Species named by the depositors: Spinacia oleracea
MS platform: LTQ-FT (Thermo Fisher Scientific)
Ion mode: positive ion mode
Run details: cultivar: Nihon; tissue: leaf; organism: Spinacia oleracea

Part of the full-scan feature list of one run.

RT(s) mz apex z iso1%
1243 368.554 1.0e4 - -
1244 789.724 2.9e4 - -
1244 394.871 2.9e4 - -
1244 1105.605 2.8e4 - -
1244 502.558 2.7e4 - -
1244 460.679 2.5e4 - -
1244 1249.409 2.5e4 - -
1244 425.243 2.4e4 - -
1244 1381.987 2.3e4 - -
1244 368.551 1.4e4 - -
1244 327.691 1.1e4 - -
1244 345.511 9.0e3 - -
1244 325.187 8.3e3 - -
1246 921.345 2.1e4 - -
1246 219.055 2.0e4 - -
1246 394.868 1.8e4 - -
1246 394.858 1.2e4 - -
1246 552.793 1.1e4 - -
1246 690.980 1.0e4 - -
1248 333.061 2.8e4 - -
1248 1313.836 2.7e4 - -
1248 1330.362 2.4e4 1 60
1248 219.057 2.4e4 - -
1248 502.564 2.1e4 - -
1248 425.250 2.0e4 - -
1248 329.091 1.8e4 - -
1248 345.515 8.4e3 - -
1250 1105.641 1.7e4 - -
1250 1265.446 1.4e4 1 86
1250 679.150 1.4e4 - -
1250 1139.001 1.2e4 - -
1250 695.124 8.5e3 - -
1252 431.192 2.6e4 - -
1252 691.039 2.4e4 - -
1252 552.835 2.0e4 - -
1252 394.886 1.7e4 - -
1252 308.001 1.4e4 - -
1253 610.273 3.0e4 1 38
1255 552.841 2.1e4 - -
1255 502.584 1.5e4 - -
1255 540.811 1.4e4 - -
1255 982.363 8.9e3 3 125
1258 924.113 1.4e4 - -
1258 1047.258 1.3e4 - -
1258 924.591 1.2e4 - -
1258 981.808 1.1e4 2 134
1260 1122.289 2.7e4 - -
1260 982.062 2.5e4 - -
1260 552.806 2.1e4 - -
1260 1047.806 2.0e4 - -
1260 1122.005 2.0e4 - -
1260 982.003 1.9e4 - -
1260 1122.218 1.8e4 - -
1260 873.003 1.8e4 - -
1260 924.238 1.7e4 - -
1260 394.866 1.6e4 - -
1260 504.640 1.6e4 - -
1260 1047.669 1.4e4 - -
1260 981.880 1.4e4 - -
1260 1208.312 1.2e4 - -
1260 924.531 1.2e4 - -
1260 1047.067 1.2e4 3 132
1260 924.411 1.1e4 - -
1260 381.036 9.9e3 - -
1260 924.355 9.5e3 - -
1260 981.929 8.7e3 - -
1262 982.128 3.1e4 - -
1262 833.237 2.5e4 1 41
1262 425.093 2.3e4 - -
1262 979.275 2.3e4 - -
1262 1047.198 1.5e4 3 184
1262 981.943 1.5e4 - -
1262 1273.314 1.4e4 - -
1262 981.745 1.4e4 2 82
1262 1120.734 1.1e4 - -
1262 873.113 9.3e3 - -
1264 642.241 2.6e4 1 36
1264 924.472 2.0e4 - -
1264 413.109 1.7e4 - -
1264 982.186 1.4e4 - -
1264 1121.856 1.2e4 2 193
1264 541.282 1.2e4 - -
1264 612.210 9.5e3 - -
1266 786.284 1.5e4 - -
1268 423.214 2.3e4 - -
1268 965.259 1.7e4 - -
1268 1123.683 1.5e4 1 86
1272 309.998 9.5e3 - -
1272 1078.081 8.0e3 - -
1274 1201.386 1.5e4 - -
1276 889.227 1.5e4 - -
1276 552.834 1.2e4 - -
1278 593.245 2.5e4 - -
1278 958.445 2.1e4 2 99
1278 905.336 1.6e4 1 39
1278 610.273 1.6e4 - -
1278 431.192 9.0e3 - -
1280 614.238 2.0e4 - -
1280 373.113 1.9e4 - -
1280 974.678 1.5e4 - -
1280 309.998 1.2e4 - -
1280 266.233 8.3e3 - -
1282 614.245 2.1e4 - -
1282 552.822 1.7e4 - -
1282 443.119 1.3e4 - -
1282 460.689 1.3e4 - -
1282 921.361 1.1e4 - -
1282 368.550 1.0e4 - -
1284 493.192 2.3e4 - -
1284 236.184 1.9e4 - -
1284 803.206 1.4e4 - -
1284 471.150 1.3e4 - -
1284 746.390 8.0e3 - -
1286 1009.285 2.0e4 - -
1286 502.585 8.8e3 - -
1286 394.891 8.4e3 - -
1288 691.041 2.0e4 - -
1288 614.263 1.9e4 - -
1288 789.757 1.7e4 - -
1288 552.836 1.7e4 - -
1288 425.261 1.3e4 - -
1290 684.251 1.4e4 - -
1290 502.579 1.3e4 - -
1290 469.354 1.0e4 - -
1292 691.057 2.1e4 - -
1292 631.225 1.7e4 - -
1292 666.262 1.6e4 - -
1292 840.258 1.5e4 - -
1292 425.093 1.3e4 - -
1292 425.271 1.1e4 - -
1294 482.627 3.1e4 - -
1294 509.094 1.9e4 - -
1294 308.001 1.2e4 - -
1294 982.284 9.0e3 - -
1296 765.225 2.6e4 - -
1296 789.772 1.6e4 - -
1296 699.179 1.5e4 - -
1296 1303.324 1.4e4 1 56
1296 655.200 1.3e4 - -
1296 1105.672 1.1e4 - -
1296 921.403 1.1e4 - -
1298 218.102 2.4e4 - -
1298 691.068 1.7e4 - -
1298 552.857 1.3e4 - -
1298 668.278 1.3e4 - -
1300 468.245 3.1e4 - -
1300 311.758 1.9e4 - -
1300 803.206 1.9e4 - -
1300 467.634 1.6e4 - -
1300 935.289 1.3e4 - -
1300 935.174 1.1e4 1 61
1300 502.591 1.1e4 - -
1302 289.165 3.0e4 - -
1302 236.184 2.3e4 - -
1302 311.754 2.0e4 - -
1302 460.691 1.4e4 - -
1304 788.217 2.1e4 1 34
1304 1105.632 1.6e4 - -
1304 921.369 1.5e4 - -
1304 1382.015 1.4e4 - -
1304 1009.287 1.2e4 - -
1304 1202.390 1.1e4 - -
1304 249.206 9.0e3 - -
1306 540.614 3.2e4 3 85
1306 611.289 1.9e4 - -
1306 798.304 1.7e4 - -
1306 368.562 8.5e3 - -
1308 525.182 1.9e4 - -
1308 1139.657 9.4e3 1 44
1308 839.336 8.9e3 - -
1308 469.355 8.8e3 - -
1310 350.117 2.3e4 - -
1310 840.257 1.6e4 - -
1310 551.353 9.1e3 - -
1310 958.263 8.7e3 - -
1312 994.441 2.4e4 - -
1312 898.161 1.2e4 - -
1314 482.639 2.3e4 - -
1314 394.871 1.7e4 - -
1314 502.557 1.3e4 - -
1314 966.179 1.2e4 - -
1314 345.516 8.2e3 - -
1316 614.241 3.0e4 - -
1316 833.217 2.4e4 - -
1316 368.549 1.2e4 - -
1316 368.543 1.1e4 - -
1318 1137.226 3.2e4 - -
1318 1137.476 2.9e4 - -
1318 552.828 2.9e4 - -
1318 789.741 2.9e4 - -
1318 959.166 1.4e4 2 170
1318 345.520 1.2e4 - -
1318 309.998 1.1e4 - -
1318 381.036 9.8e3 - -
1318 1097.699 9.8e3 - -
1318 266.233 9.0e3 - -
1320 1358.391 3.0e4 - -
1320 336.098 2.9e4 - -
1320 552.820 2.8e4 - -
1320 347.077 2.7e4 - -
